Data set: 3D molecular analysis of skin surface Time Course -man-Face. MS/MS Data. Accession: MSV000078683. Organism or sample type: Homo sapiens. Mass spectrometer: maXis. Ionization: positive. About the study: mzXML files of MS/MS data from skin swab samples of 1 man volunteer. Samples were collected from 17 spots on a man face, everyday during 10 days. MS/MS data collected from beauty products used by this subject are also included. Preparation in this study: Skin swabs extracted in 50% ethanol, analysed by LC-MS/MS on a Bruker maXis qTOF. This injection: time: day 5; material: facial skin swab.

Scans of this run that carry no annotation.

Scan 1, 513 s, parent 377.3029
{156.1396, 155 | 238.9072, 142 | 269.0910, 138 | 309.1525, 130 | 312.0392, 117 | 313.2146, 150 | 368.2667, 25 | 375.1660, 142 | 375.2088, 105 | 375.2533, 205 | 375.2816, 150 | 377.2990, 999}

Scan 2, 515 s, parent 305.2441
{101.9548, 213 | 109.0933, 195 | 135.1226, 130 | 209.9582, 189 | 262.8877, 136 | 281.0024, 59 | 285.8878, 207 | 288.0963, 59 | 289.1953, 160 | 295.6754, 71 | 305.2413, 999}

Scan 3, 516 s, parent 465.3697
{136.8797, 296 | 190.0229, 304 | 207.0384, 336 | 270.2804, 128 | 305.7252, 208 | 322.3035, 296 | 463.1521, 232 | 463.2335, 527 | 463.3535, 911 | 465.3718, 999}

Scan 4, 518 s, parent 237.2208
{92.0300, 90 | 189.2392, 227 | 217.0424, 227 | 219.1999, 263 | 224.1276, 239 | 233.8734, 174 | 235.1313, 999 | 237.2232, 377}

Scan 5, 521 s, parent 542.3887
{115.1102, 513 | 117.0865, 243 | 173.1541, 491 | 175.1376, 221 | 185.1330, 298 | 214.1557, 999 | 215.1553, 270 | 231.1999, 204 | 233.1707, 232 | 235.1871, 193 | 243.1771, 469 | 252.1856, 254 | 271.2534, 287 | 272.2016, 530 | 272.7009, 254 | 275.0658, 248 | 289.2531, 320 | 290.2352, 270 | 301.2252, 315 | 311.2065, 204 | 359.7534, 381 | 371.2556, 226 | 387.2860, 210 | 429.3142, 248 | 430.2673, 199 | 443.3197, 309 | 445.3167, 326 | 473.8144, 193 | 488.3727, 204 | 537.3849, 298 | 539.8007, 243 | 540.5316, 193}

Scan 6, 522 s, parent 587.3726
{184.1081, 144 | 225.1479, 138 | 226.9493, 156 | 235.0071, 129 | 281.2985, 184 | 305.2420, 120 | 312.9188, 93 | 318.3109, 160 | 327.2140, 114 | 331.1500, 117 | 430.9157, 102 | 473.4159, 102 | 485.2812, 117 | 501.5989, 84 | 517.3939, 123 | 522.4357, 87 | 530.3124, 87 | 552.5591, 96 | 553.3796, 990 | 553.4789, 120 | 553.8793, 999 | 554.3831, 292 | 554.5399, 105 | 554.6290, 150 | 554.8757, 229 | 555.3885, 96 | 557.6030, 84 | 564.3739, 108 | 577.4465, 90 | 584.4407, 114 | 584.9316, 108 | 585.3071, 93 | 585.5190, 87}

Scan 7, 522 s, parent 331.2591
{180.9406, 246 | 289.1533, 317 | 290.1475, 180 | 293.2441, 175 | 329.1971, 251 | 331.2542, 999}

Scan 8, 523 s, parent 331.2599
{164.9192, 340 | 174.8801, 238 | 221.1490, 170 | 329.1682, 165 | 329.1971, 170 | 331.2648, 999}

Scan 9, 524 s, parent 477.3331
{158.0127, 72 | 172.8984, 92 | 175.0642, 200 | 203.0655, 154 | 274.9632, 184 | 298.9149, 179 | 316.7075, 143 | 344.2241, 159 | 410.3319, 164 | 413.2790, 200 | 457.4091, 220 | 462.4328, 220 | 475.3321, 318 | 475.3625, 333 | 475.4051, 266 | 475.4380, 210 | 477.3296, 999}

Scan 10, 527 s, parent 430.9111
{177.0160, 85 | 193.0449, 45 | 196.1043, 121 | 224.8077, 102 | 226.8925, 133 | 226.9527, 999 | 227.9547, 93 | 251.1470, 68 | 294.9304, 127 | 311.2770, 130 | 317.0305, 113 | 331.2951, 76 | 360.3276, 76 | 362.9342, 138 | 428.2306, 166 | 428.9187, 90 | 429.2732, 102 | 429.3265, 99 | 429.4052, 102}

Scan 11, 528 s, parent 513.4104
{189.8337, 55 | 208.1626, 64 | 226.9581, 42 | 257.1305, 54 | 307.8938, 35 | 310.8975, 35 | 313.0312, 51 | 324.0855, 42 | 378.9144, 62 | 379.8952, 27 | 405.9013, 34 | 413.2603, 42 | 443.2776, 31 | 444.3551, 47 | 449.1930, 32 | 469.4314, 55 | 470.7864, 29 | 471.7110, 46 | 491.3634, 47 | 508.1186, 28 | 510.3688, 28 | 511.1289, 60 | 511.2864, 38 | 511.3719, 54 | 511.6826, 45 | 513.4144, 999}

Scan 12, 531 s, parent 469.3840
{141.9653, 47 | 164.1586, 26 | 197.0754, 58 | 226.9524, 34 | 251.9329, 50 | 362.8178, 61 | 401.2867, 66 | 403.9073, 87 | 421.3025, 53 | 425.3441, 37 | 451.3939, 35 | 466.3667, 59 | 467.3084, 79 | 467.3773, 43 | 469.3873, 999}

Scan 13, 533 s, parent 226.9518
{129.0298, 248 | 157.0886, 354 | 158.9639, 999 | 186.9846, 265 | 226.9554, 310}

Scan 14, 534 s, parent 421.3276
{94.1171, 60 | 149.0274, 104 | 204.0253, 39 | 212.1499, 109 | 216.9220, 70 | 226.9482, 60 | 298.1103, 140 | 412.8919, 86 | 419.0579, 65 | 419.2218, 185 | 419.3206, 112 | 421.3272, 999}

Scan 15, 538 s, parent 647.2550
{118.9568, 100 | 142.9387, 87 | 156.9863, 73 | 164.9211, 527 | 166.9227, 100 | 176.1564, 119 | 187.0172, 66 | 190.1631, 82 | 232.9083, 999 | 233.9131, 112 | 234.9067, 78 | 238.9410, 121 | 240.2010, 84 | 262.7816, 80 | 271.1453, 75 | 379.9149, 130 | 382.3900, 75 | 418.8955, 91 | 425.2642, 100 | 487.5682, 73 | 511.2873, 130 | 516.0005, 75 | 525.3878, 96 | 581.2551, 80 | 581.4423, 94 | 582.9022, 112 | 602.4327, 98 | 603.0191, 94 | 610.8643, 78 | 644.5598, 78 | 644.6002, 82 | 644.8478, 100 | 645.3787, 73 | 645.6213, 114 | 647.2540, 477}

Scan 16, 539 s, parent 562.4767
{178.9862, 116 | 217.1774, 112 | 226.1974, 119 | 226.9523, 90 | 233.1740, 145 | 255.2353, 90 | 282.2787, 119 | 294.9268, 105 | 349.1570, 159 | 357.2648, 127 | 362.9287, 311 | 428.1274, 112 | 430.9062, 366 | 447.3729, 112 | 475.2886, 109 | 493.2471, 170 | 494.2312, 127 | 494.2622, 181 | 495.2450, 105 | 519.2971, 130 | 546.1312, 109 | 556.1816, 116 | 559.1437, 90 | 559.2509, 94 | 559.3878, 221 | 559.4341, 145 | 559.4862, 188 | 560.0889, 138 | 560.3198, 87 | 560.3581, 174 | 560.3916, 203 | 560.4904, 185 | 560.5239, 264 | 562.4822, 999}

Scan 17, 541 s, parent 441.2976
{165.2003, 367 | 230.1957, 266 | 231.2114, 376 | 273.1476, 147 | 309.3760, 128 | 329.2833, 275 | 371.1477, 220 | 398.1354, 238 | 407.3699, 257 | 425.1873, 119 | 425.3310, 211 | 425.5198, 128 | 438.5069, 302 | 439.2344, 458 | 439.5042, 596 | 441.3008, 999}

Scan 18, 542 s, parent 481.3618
{172.1248, 274 | 185.2034, 101 | 267.1128, 166 | 286.2786, 208 | 292.1612, 226 | 339.0522, 297 | 343.2724, 143 | 365.2870, 636 | 367.2856, 149 | 379.3136, 149 | 380.2949, 214 | 397.2864, 166 | 407.2928, 119 | 413.2603, 232 | 419.4250, 161 | 423.3260, 363 | 423.3676, 101 | 424.2075, 71 | 424.3469, 202 | 438.9179, 89 | 441.3052, 220 | 442.3144, 208 | 445.2619, 274 | 448.8979, 59 | 464.3397, 172 | 479.3540, 226 | 479.8203, 238 | 481.3639, 999}

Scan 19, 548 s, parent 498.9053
{155.0547, 98 | 158.9603, 77 | 159.9704, 90 | 184.8921, 52 | 187.1016, 73 | 226.9530, 999 | 227.9579, 94 | 264.8344, 59 | 294.9375, 82 | 295.9429, 107 | 317.9063, 75 | 319.0074, 33 | 320.8585, 75 | 362.9259, 357 | 363.9270, 33 | 364.9438, 50 | 397.1479, 71 | 399.2727, 98 | 417.3369, 33 | 430.9136, 184 | 431.0688, 75 | 431.1018, 40 | 434.2191, 65 | 435.1819, 79 | 458.3766, 71 | 496.3752, 67 | 496.4196, 40 | 497.3157, 125 | 497.3716, 148}

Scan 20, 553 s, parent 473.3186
{107.0864, 361 | 130.9882, 351 | 150.0167, 870 | 158.9986, 296 | 162.0058, 389 | 163.0232, 278 | 187.0254, 287 | 188.7878, 268 | 199.0697, 546 | 200.0599, 990 | 200.9612, 333 | 201.0713, 240 | 202.0595, 398 | 202.2074, 157 | 215.0474, 324 | 215.9794, 333 | 244.7724, 296 | 267.1143, 370 | 268.1158, 370 | 270.9585, 351 | 307.1437, 296 | 337.0873, 240 | 337.1786, 333 | 359.2818, 351 | 368.3012, 453 | 397.1955, 490 | 404.9239, 268 | 407.1417, 268 | 427.3578, 305 | 428.3664, 185 | 462.7931, 148 | 471.3098, 435 | 471.3407, 259 | 471.4046, 444 | 471.4391, 259 | 473.3208, 999}

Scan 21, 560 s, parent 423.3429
{159.0326, 171 | 167.1426, 160 | 171.2146, 91 | 218.9200, 113 | 226.9491, 146 | 241.2105, 146 | 352.9043, 106 | 358.0602, 69 | 381.7711, 139 | 382.0123, 153 | 421.2243, 95 | 421.2652, 288 | 423.3470, 999}

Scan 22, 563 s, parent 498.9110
{105.0711, 128 | 152.0504, 96 | 158.9622, 77 | 178.9858, 82 | 226.9520, 999 | 226.9938, 96 | 227.9483, 105 | 228.9531, 84 | 229.0404, 77 | 229.7488, 44 | 246.9751, 79 | 294.9383, 168 | 295.9456, 100 | 362.8434, 30 | 362.9260, 189 | 363.9361, 42 | 391.3339, 37 | 393.7551, 77 | 404.9229, 75 | 430.9165, 175 | 431.9235, 77 | 432.9171, 75 | 440.1565, 100 | 458.1283, 35 | 467.4105, 77 | 475.3874, 42 | 479.2443, 126 | 496.2498, 91 | 496.3740, 91 | 496.7998, 93 | 497.3367, 110 | 497.3677, 173 | 497.4090, 170 | 498.9180, 35}

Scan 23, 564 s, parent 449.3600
{178.9886, 260 | 180.9885, 283 | 191.0971, 299 | 226.9518, 283 | 243.0313, 275 | 243.9288, 346 | 259.0251, 315 | 305.9479, 165 | 313.9860, 252 | 338.0703, 322 | 350.8133, 142 | 354.7759, 362 | 370.8181, 299 | 379.9026, 157 | 381.2965, 322 | 381.4481, 47 | 383.9867, 47 | 447.2959, 307 | 447.3722, 621 | 447.7511, 260 | 449.3609, 999}

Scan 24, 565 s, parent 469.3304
{200.9581, 117 | 226.9521, 117 | 227.9516, 98 | 268.9584, 93 | 324.8526, 120 | 329.1571, 84 | 342.2993, 30 | 346.1655, 73 | 360.3308, 90 | 409.2482, 65 | 418.3900, 71 | 427.3490, 120 | 430.8988, 65 | 437.2888, 120 | 464.0565, 90 | 466.2757, 128 | 466.3144, 142 | 466.3734, 180 | 466.5105, 112 | 467.3206, 73 | 467.3932, 109 | 467.5315, 95 | 467.8020, 117 | 469.3286, 999}

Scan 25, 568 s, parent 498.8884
{158.9662, 120 | 200.0959, 107 | 226.9530, 999 | 227.2491, 75 | 227.9570, 149 | 228.9475, 149 | 229.2819, 65 | 237.2641, 152 | 266.9274, 110 | 294.9467, 318 | 334.3193, 104 | 362.9231, 405 | 363.9267, 269 | 366.0889, 104 | 367.1750, 71 | 406.1942, 146 | 430.3580, 140 | 430.9091, 402 | 431.9213, 84 | 454.3669, 136 | 456.4268, 91 | 459.3270, 117 | 475.3839, 123 | 495.7587, 55 | 496.3373, 175 | 496.4991, 117 | 497.3065, 110 | 497.3764, 94}

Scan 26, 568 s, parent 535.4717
{147.1023, 65 | 158.9650, 211 | 177.8404, 176 | 226.9613, 146 | 227.9519, 181 | 319.1496, 176 | 329.2225, 125 | 363.9483, 115 | 371.0947, 151 | 388.7289, 30 | 396.8505, 281 | 447.6593, 161 | 469.3131, 246 | 469.3419, 221 | 470.3335, 120 | 519.3425, 70 | 529.9598, 40 | 530.5281, 110 | 531.9685, 201 | 532.0240, 281 | 532.2578, 176 | 532.3657, 226 | 532.5838, 251 | 532.6895, 105 | 533.3714, 161 | 533.4080, 181 | 533.4614, 130 | 533.5113, 201 | 535.4670, 999}

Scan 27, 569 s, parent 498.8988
{80.0875, 92 | 155.0968, 79 | 158.9667, 122 | 160.9663, 82 | 191.7942, 51 | 224.1516, 47 | 226.9104, 101 | 226.9515, 999 | 227.1713, 36 | 228.9717, 94 | 252.8751, 73 | 294.9480, 264 | 295.1115, 30 | 311.9233, 45 | 314.9360, 56 | 315.1691, 75 | 362.9313, 127 | 420.1756, 62 | 429.3185, 79 | 430.3418, 77 | 430.8987, 99 | 431.9225, 45 | 434.1362, 62 | 455.2797, 75 | 457.1459, 67 | 496.2555, 73 | 497.2358, 51 | 497.3956, 60}

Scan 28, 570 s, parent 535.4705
{158.9549, 126 | 184.8920, 113 | 226.9436, 104 | 270.7749, 47 | 271.1550, 107 | 325.0681, 85 | 371.1098, 192 | 442.1680, 94 | 469.3194, 79 | 469.3841, 91 | 470.4066, 88 | 527.4196, 50 | 528.3936, 47 | 531.6882, 163 | 532.0248, 129 | 532.3599, 141 | 532.4824, 94 | 532.7350, 110 | 533.3324, 91 | 533.4197, 122 | 533.5071, 104 | 533.8335, 135 | 533.8657, 138 | 533.9393, 116 | 535.4699, 999}

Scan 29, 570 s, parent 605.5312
{132.0907, 470 | 198.9348, 558 | 226.9464, 367 | 250.1825, 690 | 282.2719, 676 | 310.3048, 441 | 352.9007, 426 | 355.1738, 455 | 362.9443, 588 | 369.0844, 382 | 369.1914, 353 | 404.9597, 470 | 430.9321, 676 | 435.2065, 646 | 437.1892, 367 | 469.3401, 544 | 533.3140, 323 | 535.4296, 411 | 535.5040, 529 | 557.3883, 382 | 563.2443, 514 | 564.3926, 500 | 587.5047, 441 | 601.9246, 470 | 602.3768, 705 | 602.4178, 514 | 602.4691, 544 | 602.9185, 999 | 603.4055, 441 | 603.4598, 617 | 603.5067, 896}

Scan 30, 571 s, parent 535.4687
{160.2046, 101 | 189.8367, 38 | 207.9848, 156 | 263.1883, 177 | 294.9371, 135 | 306.1434, 128 | 348.0348, 128 | 362.9390, 177 | 407.2782, 52 | 412.2255, 104 | 431.9080, 42 | 452.3711, 21 | 461.4881, 108 | 469.3369, 111 | 477.4259, 128 | 487.3003, 87 | 531.6931, 62 | 531.9777, 104 | 532.1567, 55 | 532.3519, 153 | 532.4781, 35 | 532.5103, 142 | 532.8594, 108 | 533.2546, 35 | 533.3422, 101 | 533.4093, 149 | 533.4706, 69 | 533.5303, 104 | 533.5763, 121 | 533.8444, 191 | 535.4616, 999}

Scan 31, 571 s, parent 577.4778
{158.9726, 484 | 229.9636, 197 | 241.1396, 242 | 256.2315, 379 | 282.2788, 227 | 294.9406, 242 | 361.9501, 280 | 362.9125, 250 | 368.3203, 197 | 371.1714, 363 | 440.1617, 197 | 445.2874, 114 | 456.3547, 144 | 465.2841, 235 | 467.3083, 288 | 477.7260, 257 | 498.9014, 204 | 503.2854, 182 | 517.7879, 129 | 574.2850, 159 | 574.4138, 363 | 574.4567, 288 | 574.4901, 212 | 574.5378, 144 | 574.6996, 409 | 575.0282, 272 | 575.3538, 212 | 575.4135, 416 | 575.4874, 333 | 577.4830, 999}

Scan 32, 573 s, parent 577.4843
{123.1193, 220 | 149.0958, 262 | 158.9627, 298 | 210.9231, 298 | 319.2067, 255 | 332.1980, 248 | 381.2121, 397 | 470.9643, 220 | 507.4514, 213 | 509.4395, 312 | 512.2284, 298 | 528.4448, 283 | 535.5648, 213 | 569.2599, 177 | 574.3952, 170 | 574.4620, 213 | 574.5067, 559 | 574.6385, 262 | 574.7148, 290 | 575.0234, 496 | 575.3831, 283 | 575.4489, 227 | 575.4996, 262 | 575.5402, 305 | 577.4785, 999}

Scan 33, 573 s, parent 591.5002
{121.1004, 214 | 135.1160, 285 | 184.8977, 253 | 191.1031, 182 | 200.0539, 201 | 279.2244, 221 | 309.3244, 253 | 310.3228, 182 | 313.2854, 214 | 362.9053, 188 | 375.1972, 285 | 375.3283, 208 | 385.3032, 285 | 388.8506, 240 | 456.8356, 227 | 492.9583, 162 | 524.8320, 227 | 559.2844, 156 | 568.8801, 188 | 588.3743, 298 | 588.4708, 175 | 588.5287, 175 | 588.7412, 292 | 589.1518, 156 | 589.3616, 272 | 589.4046, 999 | 589.5277, 272 | 589.5674, 260 | 589.6060, 383 | 589.7415, 940 | 591.5027, 772}

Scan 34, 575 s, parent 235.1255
{187.8784, 999 | 212.9019, 915 | 221.4573, 617}

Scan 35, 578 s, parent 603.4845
{121.1024, 593 | 225.0015, 680 | 259.8987, 796 | 264.9767, 507 | 317.1773, 535 | 362.9293, 999 | 364.9246, 622 | 369.3521, 535 | 401.2674, 333 | 420.2978, 333 | 430.9149, 434 | 435.9916, 449 | 442.8630, 449 | 465.1679, 304 | 498.8940, 362 | 539.4816, 405 | 552.1006, 449 | 566.9252, 565 | 569.8956, 478 | 587.6109, 405 | 593.8704, 362 | 594.4089, 666 | 600.4460, 420 | 600.5371, 420 | 601.0558, 738 | 601.3144, 565 | 601.4185, 550 | 601.4540, 347 | 601.5609, 434 | 601.8758, 507}

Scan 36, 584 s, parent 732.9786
{226.9628, 142 | 299.1913, 142 | 362.9283, 250 | 392.2969, 149 | 430.9239, 134 | 496.8374, 145 | 557.4086, 157 | 563.4205, 138 | 572.8133, 153 | 592.7964, 138 | 634.8829, 149 | 635.8844, 134 | 667.4641, 157 | 667.7983, 220 | 670.6198, 175 | 689.4581, 134 | 691.0911, 153 | 697.9464, 171 | 698.4877, 999 | 698.9852, 876 | 699.4981, 451 | 699.9896, 168 | 700.5034, 171 | 702.8555, 138 | 712.6828, 168 | 714.3681, 138 | 721.2308, 183 | 729.1900, 157 | 729.3458, 201 | 729.4749, 149 | 729.8577, 201 | 730.3406, 157 | 730.4911, 145 | 730.6723, 145 | 730.8839, 153 | 731.1314, 157}

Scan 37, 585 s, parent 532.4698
{92.0188, 250 | 103.1302, 450 | 136.1151, 562 | 150.9022, 75 | 205.8152, 450 | 224.2504, 612 | 226.9514, 999 | 226.9948, 575 | 228.9658, 537 | 229.1017, 562 | 255.2327, 437 | 269.9575, 75 | 283.2499, 375 | 303.2397, 400 | 317.2579, 200 | 362.3751, 262 | 362.9349, 549 | 365.3857, 437 | 370.9344, 725 | 377.3017, 400 | 401.0731, 737 | 405.0689, 337 | 430.9126, 437 | 438.3314, 200 | 438.3814, 200 | 460.4294, 262 | 465.2335, 375 | 465.3666, 287 | 483.3639, 362 | 494.9228, 225 | 498.9025, 375 | 529.3774, 300 | 530.2266, 350 | 530.4265, 250 | 530.7859, 437}

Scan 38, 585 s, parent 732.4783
{151.0732, 112 | 226.9449, 112 | 230.9336, 114 | 283.2764, 98 | 315.7703, 88 | 330.2636, 93 | 335.1828, 93 | 363.9258, 91 | 430.9093, 210 | 430.9451, 114 | 483.4289, 117 | 494.9753, 100 | 498.8885, 150 | 596.5223, 105 | 605.2601, 134 | 634.8701, 95 | 636.3704, 124 | 662.6118, 88 | 689.4482, 110 | 697.4513, 117 | 697.4881, 131 | 698.4135, 100 | 698.4865, 999 | 698.9878, 851 | 699.4845, 324 | 699.6606, 122 | 699.9924, 102 | 700.4928, 93 | 706.4576, 107 | 709.9747, 102 | 710.7704, 105 | 729.1837, 167 | 729.4928, 95 | 729.6182, 102 | 730.5501, 91 | 730.7646, 129}

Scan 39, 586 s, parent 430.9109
{158.9674, 124 | 159.8648, 63 | 173.1894, 81 | 206.1720, 56 | 226.9075, 52 | 226.9498, 999 | 227.9530, 78 | 228.9478, 46 | 293.2274, 52 | 294.1859, 30 | 294.9377, 61 | 295.1972, 69 | 295.9979, 44 | 296.1486, 66 | 299.2082, 80 | 305.8895, 49 | 311.2946, 37 | 320.8694, 98 | 362.9254, 146 | 362.9545, 63 | 428.2967, 44 | 428.3543, 46 | 429.2033, 46 | 429.2363, 66 | 429.3348, 83}

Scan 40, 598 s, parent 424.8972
{101.0666, 105 | 112.8970, 202 | 113.1022, 193 | 214.9130, 368 | 217.2300, 175 | 220.9361, 412 | 238.9409, 359 | 285.3163, 272 | 286.1372, 166 | 286.8952, 254 | 288.9208, 999 | 289.3444, 140 | 289.9135, 508 | 291.3657, 105 | 296.9948, 228 | 348.1831, 237 | 350.9852, 403 | 352.8857, 280 | 354.3041, 131 | 356.1872, 166 | 356.9162, 307 | 358.8893, 394 | 422.2503, 307 | 424.8958, 473}
